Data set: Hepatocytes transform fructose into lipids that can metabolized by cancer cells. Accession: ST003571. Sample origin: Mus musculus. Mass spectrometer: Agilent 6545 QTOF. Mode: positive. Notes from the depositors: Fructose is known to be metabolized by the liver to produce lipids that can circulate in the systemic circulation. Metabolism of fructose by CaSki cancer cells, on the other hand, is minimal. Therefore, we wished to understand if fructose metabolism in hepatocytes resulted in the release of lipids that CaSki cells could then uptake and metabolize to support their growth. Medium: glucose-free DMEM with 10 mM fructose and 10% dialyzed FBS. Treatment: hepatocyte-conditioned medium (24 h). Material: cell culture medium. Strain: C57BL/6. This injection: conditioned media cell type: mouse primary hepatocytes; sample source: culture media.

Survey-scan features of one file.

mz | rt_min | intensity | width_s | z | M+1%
226.0 | 1.39 | 1.2e3 | 3 | - | -
564.4 | 1.39 | 1.2e3 | 7 | - | -
608.4 | 1.39 | 6.6e2 | 7 | - | -
349.2 | 1.40 | 7.2e3 | 2 | - | -
476.3 | 1.40 | 2.7e3 | 5 | 1 | 27
481.3 | 1.40 | 1.9e3 | 5 | 1 | 28
162.1 | 1.41 | 4.6e3 | 3 | - | -
437.2 | 1.41 | 3.6e3 | 4 | 1 | 21
200.0 | 1.41 | 1.3e3 | 4 | - | -
415.3 | 1.41 | 8.5e2 | 8 | - | -
383.1 | 1.41 | 7.0e2 | 4 | - | -
176.1 | 1.42 | 1.3e4 | 3 | 1 | 6
393.2 | 1.42 | 5.8e3 | 4 | 1 | 17
432.3 | 1.42 | 3.9e3 | 7 | 1 | 22
210.1 | 1.42 | 3.4e3 | 4 | 1 | 12
312.0 | 1.42 | 2.2e3 | 3 | - | -
167.1 | 1.42 | 1.5e3 | 8 | - | -
183.1 | 1.42 | 9.6e2 | 4 | - | -
195.1 | 1.42 | 8.3e2 | 5 | - | -
397.1 | 1.42 | 8.2e2 | 4 | - | -
298.0 | 1.42 | 8.1e2 | 3 | - | -
220.1 | 1.42 | 7.4e2 | 3 | - | -
235.2 | 1.42 | 6.7e2 | 2 | - | -
249.1 | 1.42 | 6.6e2 | 4 | - | -
225.2 | 1.42 | 6.2e2 | 11 | - | -
318.2 | 1.42 | 6.1e2 | 5 | - | -
329.1 | 1.42 | 6.0e2 | 2 | - | -
227.0 | 1.43 | 2.7e3 | 3 | - | -
384.8 | 1.43 | 1.6e3 | 3 | - | -
274.1 | 1.43 | 1.4e3 | 5 | - | -
350.2 | 1.43 | 1.3e3 | 5 | 1 | 26
335.2 | 1.43 | 9.8e2 | 5 | - | -
379.2 | 1.43 | 9.6e2 | 5 | - | -
291.1 | 1.43 | 9.4e2 | 4 | - | -
271.0 | 1.43 | 6.7e2 | 4 | - | -
305.2 | 1.43 | 1.3e4 | 3 | 1 | 13
388.3 | 1.43 | 4.9e3 | 7 | 1 | 24
371.2 | 1.43 | 1.8e3 | 6 | 1 | 29
230.1 | 1.43 | 1.1e3 | 5 | - | -
385.3 | 1.43 | 7.6e2 | 3 | - | -
261.1 | 1.44 | 1.4e4 | 3 | 1 | 9
316.2 | 1.44 | 1.2e4 | 3 | 1 | 19
283.2 | 1.44 | 6.6e3 | 4 | 1 | 18
344.2 | 1.44 | 4.8e3 | 5 | 1 | 14
327.2 | 1.44 | 4.4e3 | 4 | 1 | 17
300.2 | 1.44 | 1.5e3 | 5 | - | -
365.2 | 1.44 | 1.3e3 | 3 | - | -
177.1 | 1.44 | 9.1e2 | 2 | - | -
216.1 | 1.44 | 8.6e2 | 3 | - | -
181.0 | 1.44 | 8.1e2 | 3 | - | -
152.1 | 1.45 | 2.9e4 | 3 | 1 | 7
170.1 | 1.45 | 1.7e4 | 3 | 1 | 9
217.1 | 1.45 | 1.1e4 | 3 | 1 | 9
239.1 | 1.45 | 4.1e3 | 4 | 1 | 13
173.1 | 1.45 | 1.6e3 | 3 | - | -
195.1 | 1.45 | 1.5e3 | 4 | - | -
190.1 | 1.45 | 1.5e3 | 3 | - | -
245.1 | 1.45 | 1.3e3 | 4 | - | -
321.1 | 1.45 | 1.3e3 | 4 | - | -
155.1 | 1.45 | 9.8e2 | 3 | - | -
409.2 | 1.45 | 7.2e2 | 4 | - | -
277.1 | 1.46 | 8.4e2 | 3 | - | -
245.1 | 1.48 | 8.9e2 | 7 | - | -
264.9 | 1.49 | 9.1e2 | 7 | - | -
242.9 | 1.52 | 8.7e2 | 13 | - | -
462.8 | 1.52 | 7.2e2 | 7 | - | -
289.2 | 1.53 | 6.9e2 | 6 | - | -
638.8 | 1.53 | 6.2e2 | 12 | - | -
599.4 | 1.53 | 1.1e4 | 3 | 1 | 30
165.1 | 1.54 | 2.5e3 | 5 | - | -
882.6 | 1.54 | 1.6e3 | 4 | 1 | 55
513.4 | 1.54 | 1.0e3 | 4 | - | -
156.1 | 1.55 | 4.3e3 | 5 | 1 | 10
526.9 | 1.55 | 4.0e3 | 4 | 1 | 11
440.9 | 1.55 | 9.8e2 | 11 | - | -
526.4 | 1.56 | 5.9e3 | 4 | 1 | 23
442.3 | 1.56 | 2.3e3 | 4 | - | -
351.6 | 1.56 | 1.1e3 | 3 | - | -
351.2 | 1.56 | 1.1e3 | 5 | - | -
441.8 | 1.57 | 4.4e3 | 4 | 1 | 14
405.1 | 1.57 | 8.9e2 | 5 | - | -
215.1 | 1.58 | 1.3e3 | 5 | - | -
389.1 | 1.58 | 7.9e2 | 6 | - | -
336.1 | 1.61 | 1.2e3 | 6 | - | -
220.0 | 1.61 | 6.4e2 | 5 | - | -
203.1 | 1.62 | 7.6e2 | 4 | - | -
367.1 | 1.63 | 4.6e4 | 5 | 1 | 17
160.0 | 1.63 | 4.3e3 | 5 | 1 | 9
430.2 | 1.63 | 2.7e3 | 8 | 1 | 23
217.1 | 1.63 | 9.7e2 | 6 | - | -
208.1 | 1.63 | 9.3e2 | 6 | - | -
211.1 | 1.63 | 6.8e2 | 8 | - | -
335.1 | 1.63 | 6.9e3 | 5 | - | -
273.2 | 1.63 | 1.2e3 | 8 | - | -
215.1 | 1.63 | 7.6e2 | 2 | - | -
192.1 | 1.67 | 1.5e3 | 8 | - | -
968.8 | 1.68 | 7.1e2 | 31 | - | -
792.8 | 1.68 | 6.5e2 | 31 | - | -
257.1 | 1.69 | 6.7e2 | 7 | - | -
220.1 | 1.70 | 1.1e3 | 4 | - | -
331.2 | 1.72 | 1.9e3 | 5 | 1 | 23
309.2 | 1.72 | 1.8e3 | 5 | - | -
445.6 | 1.72 | 6.4e2 | 11 | - | -
226.2 | 1.75 | 2.7e3 | 5 | 1 | 19
266.2 | 1.75 | 7.9e2 | 6 | - | -
198.2 | 1.76 | 6.6e2 | 6 | - | -
446.0 | 1.77 | 6.6e2 | 7 | - | -
278.2 | 1.78 | 7.4e2 | 7 | - | -
225.1 | 1.78 | 6.9e2 | 8 | - | -
367.3 | 1.79 | 2.0e3 | 3 | - | -
384.3 | 1.80 | 2.3e3 | 6 | 1 | 19
389.3 | 1.80 | 1.5e3 | 7 | - | -
583.4 | 1.81 | 2.0e3 | 8 | 1 | 34
171.1 | 1.82 | 1.5e3 | 5 | - | -
451.2 | 1.82 | 9.0e2 | 9 | - | -
583.9 | 1.83 | 1.6e3 | 7 | - | -
193.2 | 1.87 | 8.6e2 | 4 | - | -
713.4 | 1.88 | 8.8e2 | 5 | 1 | 39
228.2 | 1.89 | 1.8e3 | 7 | 1 | 16
175.1 | 1.89 | 6.9e2 | 5 | - | -
425.3 | 1.90 | 5.8e2 | 4 | - | -
460.3 | 1.92 | 3.5e3 | 2 | - | -
368.3 | 1.92 | 8.6e2 | 9 | - | -
442.3 | 1.92 | 3.3e3 | 6 | 1 | 23
431.2 | 1.95 | 2.9e4 | 9 | 1 | 24
489.3 | 1.95 | 4.6e3 | 3 | 1 | 21
269.1 | 1.95 | 1.6e3 | 7 | - | -
518.3 | 1.95 | 6.2e2 | 8 | - | -
460.3 | 1.96 | 5.1e3 | 2 | 1 | 34
811.3 | 1.96 | 1.3e3 | 6 | 1 | 49
159.1 | 1.96 | 9.3e2 | 7 | - | -
203.1 | 1.96 | 7.4e2 | 8 | - | -
387.2 | 1.97 | 9.3e5 | 7 | 1 | 23
474.3 | 1.97 | 1.2e5 | 8 | 1 | 22
267.1 | 1.97 | 1.0e5 | 7 | - | -
409.2 | 1.97 | 1.8e4 | 8 | 1 | 22
488.3 | 1.97 | 1.7e4 | 9 | 1 | 27
281.1 | 1.97 | 1.4e4 | 7 | 1 | 16
795.3 | 1.97 | 3.1e3 | 6 | 1 | 50
370.2 | 1.97 | 2.5e3 | 8 | - | -
503.3 | 1.97 | 1.9e3 | 6 | 1 | 16
163.1 | 1.97 | 7.3e2 | 5 | - | -
404.2 | 1.97 | 1.5e5 | 7 | 1 | 19
790.4 | 1.97 | 1.9e4 | 6 | 1 | 43
249.1 | 1.97 | 4.3e3 | 7 | 1 | 16
263.1 | 1.97 | 2.1e3 | 7 | - | -
425.1 | 1.98 | 1.2e4 | 7 | 1 | 21
505.3 | 1.98 | 6.7e2 | 8 | 1 | 53
369.2 | 1.99 | 1.1e4 | 7 | - | -
446.3 | 1.99 | 1.5e3 | 8 | - | -
924.8 | 1.99 | 1.0e3 | 94 | - | -
268.1 | 2.00 | 1.2e4 | 7 | - | -
390.2 | 2.00 | 2.6e3 | 7 | 1 | 12
265.1 | 2.00 | 1.9e3 | 7 | - | -
185.1 | 2.00 | 6.0e2 | 7 | - | -
433.2 | 2.02 | 1.1e3 | 9 | - | -
500.4 | 2.03 | 2.1e3 | 7 | 1 | 33
446.2 | 2.05 | 9.4e2 | 2 | - | -
1298.7 | 2.05 | 6.7e2 | 145 | - | -
456.3 | 2.06 | 6.7e2 | 6 | - | -
426.3 | 2.07 | 1.3e3 | 7 | - | -
274.3 | 2.16 | 1.4e3 | 7 | - | -
744.5 | 2.16 | 6.6e2 | 10 | - | -
1144.7 | 2.17 | 6.4e2 | 51 | - | -
788.5 | 2.17 | 6.3e2 | 12 | - | -
748.8 | 2.18 | 1.5e3 | 98 | - | -
177.0 | 2.21 | 9.1e3 | 364 | - | -
172.2 | 2.22 | 1.1e3 | 5 | - | -
700.4 | 2.23 | 6.5e2 | 9 | - | -
558.4 | 2.24 | 1.5e3 | 8 | - | -
484.3 | 2.25 | 1.2e3 | 6 | - | -
244.3 | 2.26 | 6.1e2 | 8 | - | -
240.2 | 2.28 | 3.2e3 | 5 | 1 | 20
343.3 | 2.29 | 5.7e3 | 5 | 1 | 19
498.8 | 2.32 | 6.6e2 | 6 | - | -
499.3 | 2.32 | 6.0e2 | 7 | - | -
272.3 | 2.36 | 1.3e3 | 5 | 1 | 25
226.3 | 2.39 | 2.0e3 | 7 | - | -
267.1 | 2.40 | 1.5e3 | 7 | - | -
488.3 | 2.45 | 1.7e3 | 7 | - | -
475.3 | 2.45 | 8.0e2 | 7 | - | -
387.2 | 2.46 | 3.9e3 | 7 | 1 | 23
352.9 | 2.46 | 3.2e3 | 227 | - | -
379.2 | 2.46 | 7.1e2 | 7 | - | -
542.4 | 2.46 | 6.2e2 | 7 | - | -
159.0 | 2.47 | 3.6e3 | 291 | - | -
320.3 | 2.47 | 2.3e3 | 9 | 1 | 27
616.5 | 2.48 | 1.0e3 | 10 | - | -
474.3 | 2.49 | 2.6e3 | 7 | - | -
455.4 | 2.49 | 7.5e2 | 7 | - | -
237.1 | 2.50 | 2.5e3 | 7 | - | -
456.3 | 2.50 | 9.3e2 | 7 | - | -
313.2 | 2.50 | 6.5e2 | 10 | - | -
357.3 | 2.50 | 6.0e2 | 5 | - | -
369.2 | 2.51 | 6.1e2 | 8 | - | -
441.4 | 2.51 | 5.9e2 | 7 | - | -
487.4 | 2.59 | 1.6e3 | 9 | 1 | 33
473.4 | 2.60 | 1.1e3 | 8 | - | -
902.8 | 2.62 | 6.5e2 | 113 | - | -
304.3 | 2.64 | 1.4e3 | 8 | - | -
288.3 | 2.72 | 2.5e3 | 7 | - | -
674.5 | 2.73 | 6.2e2 | 8 | - | -
230.2 | 2.74 | 6.7e2 | 10 | - | -
219.1 | 2.76 | 6.0e2 | 3 | - | -
369.2 | 2.77 | 1.3e3 | 8 | 1 | 27
456.3 | 2.77 | 1.2e3 | 7 | 1 | 31
289.3 | 2.77 | 6.0e2 | 7 | - | -
280.2 | 2.79 | 1.5e3 | 7 | - | -
470.3 | 2.80 | 8.2e2 | 7 | - | -
219.2 | 2.81 | 1.3e3 | 6 | - | -
251.1 | 2.83 | 6.0e2 | 7 | - | -
327.1 | 2.85 | 1.8e3 | 8 | 1 | 31
550.9 | 2.86 | 1.8e3 | 210 | - | -
302.3 | 2.87 | 7.3e2 | 6 | - | -
449.1 | 2.98 | 7.5e2 | 10 | - | -
726.8 | 2.99 | 1.3e3 | 168 | - | -
487.4 | 3.04 | 2.0e3 | 13 | 1 | 35
501.4 | 3.04 | 3.3e3 | 12 | 1 | 33
515.4 | 3.04 | 1.6e3 | 9 | 1 | 37
264.2 | 3.09 | 6.2e2 | 4 | - | -
334.2 | 3.13 | 7.4e2 | 5 | - | -
521.3 | 3.13 | 6.3e2 | 17 | - | -
371.3 | 3.16 | 2.1e3 | 6 | - | -
543.3 | 3.16 | 6.1e2 | 16 | - | -
268.3 | 3.17 | 9.1e2 | 7 | - | -
199.0 | 3.19 | 4.7e3 | 475 | - | -
572.9 | 3.19 | 1.8e3 | 473 | - | -
936.6 | 3.20 | 6.1e2 | 13 | - | -
892.5 | 3.28 | 8.0e2 | 13 | - | -
848.5 | 3.31 | 9.4e2 | 14 | 1 | 65
286.3 | 3.35 | 1.2e3 | 9 | - | -
804.5 | 3.39 | 1.1e3 | 12 | 1 | 37
284.3 | 3.41 | 8.0e2 | 8 | - | -
760.5 | 3.47 | 9.3e2 | 14 | 1 | 49
716.4 | 3.52 | 8.4e2 | 10 | 1 | 55
704.5 | 3.56 | 1.1e3 | 9 | 1 | 36
528.9 | 3.59 | 8.5e2 | 129 | - | -
924.8 | 3.61 | 9.4e2 | 149 | - | -
660.5 | 3.62 | 1.3e3 | 10 | 1 | 41
1100.8 | 3.62 | 7.9e2 | 160 | - | -
515.4 | 3.62 | 2.8e3 | 16 | 1 | 41
502.4 | 3.62 | 6.7e2 | 16 | - | -
314.3 | 3.63 | 3.8e3 | 10 | 1 | 25
1122.7 | 3.63 | 8.1e2 | 139 | - | -
501.4 | 3.65 | 2.0e3 | 15 | - | -
568.3 | 3.65 | 1.3e3 | 8 | - | -
616.5 | 3.67 | 1.6e3 | 10 | 1 | 40
529.4 | 3.67 | 1.5e3 | 15 | - | -
296.3 | 3.67 | 9.0e2 | 10 | 1 | 27
268.3 | 3.67 | 2.0e3 | 9 | - | -
374.9 | 3.68 | 2.2e3 | 270 | - | -
284.3 | 3.69 | 7.2e2 | 8 | - | -
286.3 | 3.71 | 1.1e3 | 10 | - | -
748.8 | 3.72 | 1.3e3 | 22 | - | -
572.4 | 3.77 | 2.1e3 | 9 | 1 | 31
528.4 | 3.82 | 2.4e3 | 9 | 1 | 37
748.8 | 3.83 | 1.3e3 | 18 | - | -
545.3 | 3.87 | 5.8e2 | 8 | - | -
484.4 | 3.88 | 3.3e3 | 9 | - | -
544.3 | 3.90 | 1.7e3 | 7 | - | -
485.4 | 3.91 | 9.9e2 | 9 | - | -
440.4 | 3.96 | 3.8e3 | 8 | 1 | 24
423.3 | 3.96 | 6.0e2 | 8 | - | -
520.3 | 4.01 | 1.6e3 | 7 | 1 | 33
379.3 | 4.03 | 9.3e2 | 8 | - | -
396.3 | 4.05 | 3.0e3 | 8 | 1 | 30
371.2 | 4.12 | 8.7e2 | 8 | - | -
335.3 | 4.14 | 1.9e3 | 6 | - | -
352.3 | 4.14 | 1.4e3 | 8 | 1 | 27
291.3 | 4.22 | 1.1e3 | 8 | - | -
543.5 | 4.39 | 7.1e2 | 4 | - | -
369.1 | 4.40 | 1.3e3 | 7 | - | -
515.4 | 4.41 | 1.6e3 | 14 | - | -
810.6 | 4.41 | 7.8e2 | 11 | 1 | 46
529.4 | 4.44 | 1.9e3 | 13 | 1 | 40
766.5 | 4.44 | 9.3e2 | 11 | - | -
543.5 | 4.46 | 8.4e2 | 3 | - | -
394.3 | 4.49 | 6.3e2 | 7 | - | -
330.3 | 4.50 | 9.3e2 | 11 | - | -
543.4 | 4.50 | 6.6e2 | 5 | - | -
722.5 | 4.54 | 1.2e3 | 10 | - | -
496.3 | 4.54 | 1.2e3 | 9 | 1 | 45
372.3 | 4.54 | 1.1e3 | 9 | - | -
644.5 | 4.56 | 6.0e2 | 15 | - | -
678.5 | 4.59 | 1.4e3 | 10 | - | -
369.1 | 4.61 | 8.2e2 | 9 | - | -
679.5 | 4.62 | 7.7e2 | 10 | - | -
249.1 | 4.63 | 1.8e3 | 9 | 1 | 26
576.3 | 4.65 | 2.0e4 | 8 | 1 | 33
590.3 | 4.65 | 4.0e3 | 9 | 1 | 40
369.2 | 4.65 | 1.8e3 | 9 | 1 | 28
600.5 | 4.65 | 9.2e2 | 15 | - | -
562.3 | 4.65 | 8.8e2 | 9 | - | -
489.2 | 4.66 | 1.5e4 | 8 | 1 | 26
506.3 | 4.66 | 4.2e3 | 9 | 1 | 36
533.3 | 4.67 | 8.1e2 | 8 | 1 | 44
748.8 | 4.69 | 1.3e3 | 43 | - | -
634.5 | 4.70 | 1.7e3 | 9 | 1 | 34
946.8 | 4.71 | 9.1e2 | 341 | - | -
556.4 | 4.73 | 1.1e3 | 15 | 1 | 36
283.3 | 4.76 | 8.5e2 | 16 | - | -
590.4 | 4.78 | 1.8e3 | 10 | - | -
748.8 | 4.78 | 1.0e3 | 8 | - | -
399.4 | 4.78 | 7.1e2 | 7 | - | -
591.4 | 4.83 | 6.3e2 | 11 | - | -
283.3 | 4.84 | 8.3e2 | 3 | - | -
512.4 | 4.87 | 1.2e3 | 13 | 1 | 33
546.4 | 4.92 | 1.5e3 | 9 | 1 | 37
283.3 | 4.92 | 1.1e3 | 6 | - | -
496.3 | 4.93 | 8.4e3 | 7 | 1 | 29
748.8 | 4.93 | 1.0e3 | 8 | - | -
468.4 | 4.98 | 1.3e3 | 15 | - | -
283.3 | 5.00 | 8.6e2 | 2 | - | -
502.4 | 5.01 | 1.0e3 | 10 | 1 | 42
458.3 | 5.07 | 9.1e2 | 7 | - | -
282.3 | 5.09 | 5.4e3 | 35 | - | -
748.8 | 5.09 | 1.0e3 | 5 | - | -
424.4 | 5.10 | 1.2e3 | 14 | - | -
748.8 | 5.16 | 1.1e3 | 12 | - | -
312.3 | 5.16 | 8.8e2 | 10 | - | -
321.2 | 5.31 | 1.2e3 | 9 | - | -
281.2 | 5.32 | 1.4e3 | 10 | - | -
522.4 | 5.35 | 8.2e2 | 7 | - | -
283.3 | 5.38 | 1.2e3 | 26 | - | -
293.3 | 5.39 | 9.5e2 | 6 | - | -
556.4 | 5.42 | 6.4e2 | 10 | - | -
748.8 | 5.45 | 1.2e3 | 10 | - | -
614.5 | 5.46 | 9.8e2 | 22 | 1 | 39
570.5 | 5.51 | 1.0e3 | 24 | 1 | 41
283.3 | 5.52 | 1.2e3 | 10 | - | -
328.4 | 5.55 | 8.0e2 | 11 | - | -
792.8 | 5.57 | 7.8e2 | 51 | - | -
321.2 | 5.62 | 9.6e2 | 8 | - | -
283.3 | 5.65 | 1.0e3 | 3 | - | -
526.4 | 5.66 | 1.1e3 | 25 | - | -
283.3 | 5.69 | 1.3e3 | 12 | - | -
482.4 | 5.75 | 1.2e3 | 26 | - | -
321.2 | 5.82 | 8.7e2 | 8 | - | -
293.3 | 5.85 | 6.6e2 | 9 | - | -
438.4 | 5.87 | 9.3e2 | 27 | - | -
394.4 | 5.90 | 6.4e2 | 29 | - | -
748.8 | 5.95 | 1.1e3 | 28 | - | -
328.4 | 5.96 | 9.7e2 | 15 | - | -
356.4 | 6.00 | 2.0e3 | 14 | 1 | 34
310.3 | 6.05 | 1.1e3 | 12 | - | -
748.8 | 6.05 | 1.0e3 | 7 | - | -
748.8 | 6.15 | 1.1e3 | 19 | - | -
396.9 | 6.19 | 1.9e3 | 648 | - | -
792.8 | 6.19 | 8.1e2 | 75 | - | -
376.3 | 6.22 | 6.6e2 | 9 | - | -
336.3 | 6.24 | 1.6e3 | 8 | - | -
441.4 | 6.24 | 7.0e2 | 9 | - | -
760.5 | 6.24 | 6.1e2 | 64 | - | -
770.8 | 6.36 | 1.0e3 | 500 | - | -
576.3 | 6.38 | 1.9e3 | 6 | 1 | 25
590.3 | 6.39 | 1.0e3 | 8 | - | -
433.2 | 6.39 | 7.5e2 | 8 | - | -
283.3 | 6.43 | 1.4e3 | 49 | - | -
570.5 | 6.46 | 6.1e2 | 14 | - | -
748.8 | 6.49 | 8.8e2 | 7 | - | -
439.4 | 6.49 | 6.3e2 | 10 | 1 | 44
352.3 | 6.53 | 8.3e2 | 9 | - | -
526.4 | 6.68 | 7.6e2 | 14 | 1 | 36
283.3 | 6.73 | 1.4e3 | 5 | - | -
594.8 | 6.76 | 1.5e3 | 417 | - | -
482.4 | 6.81 | 8.3e2 | 14 | - | -
411.2 | 6.83 | 8.9e2 | 9 | - | -
283.3 | 6.86 | 1.3e3 | 7 | - | -
498.3 | 6.86 | 6.4e2 | 9 | - | -
438.4 | 6.95 | 7.4e2 | 15 | - | -
792.8 | 7.08 | 7.9e2 | 122 | - | -
748.8 | 7.11 | 1.0e3 | 3 | - | -
676.3 | 7.41 | 6.4e2 | 8 | - | -
710.4 | 7.41 | 7.8e2 | 7 | - | -
748.8 | 7.42 | 9.1e2 | 10 | - | -
918.6 | 7.43 | 6.8e2 | 8 | 1 | 74
654.3 | 7.44 | 8.2e4 | 7 | 1 | 29
724.4 | 7.44 | 3.5e4 | 7 | 1 | 34
637.3 | 7.44 | 3.3e4 | 6 | 1 | 30
738.4 | 7.44 | 1.7e4 | 7 | 1 | 38
659.3 | 7.44 | 7.0e3 | 7 | 1 | 38
681.3 | 7.44 | 4.3e3 | 7 | - | -
675.3 | 7.45 | 1.9e3 | 7 | - | -
752.4 | 7.45 | 1.2e3 | 7 | - | -
682.3 | 7.46 | 1.5e3 | 8 | 1 | 33
748.8 | 7.55 | 9.0e2 | 12 | - | -
283.3 | 7.64 | 1.5e3 | 56 | - | -
256.3 | 7.67 | 1.8e3 | 123 | 1 | 25
748.8 | 7.74 | 7.7e2 | 4 | - | -
756.4 | 7.82 | 6.8e2 | 6 | 1 | 39
283.3 | 7.83 | 1.4e3 | 2 | - | -
748.8 | 7.84 | 8.1e2 | 9 | - | -
283.3 | 7.92 | 1.6e3 | 11 | - | -
440.4 | 8.01 | 1.0e4 | 3 | 1 | 29
748.8 | 8.03 | 7.1e2 | 7 | - | -
814.8 | 8.04 | 6.6e2 | 232 | - | -
441.4 | 8.08 | 1.2e3 | 4 | 1 | 29
354.3 | 8.08 | 1.1e3 | 7 | 1 | 25
336.3 | 8.08 | 8.4e2 | 7 | - | -
376.3 | 8.08 | 7.6e2 | 9 | - | -
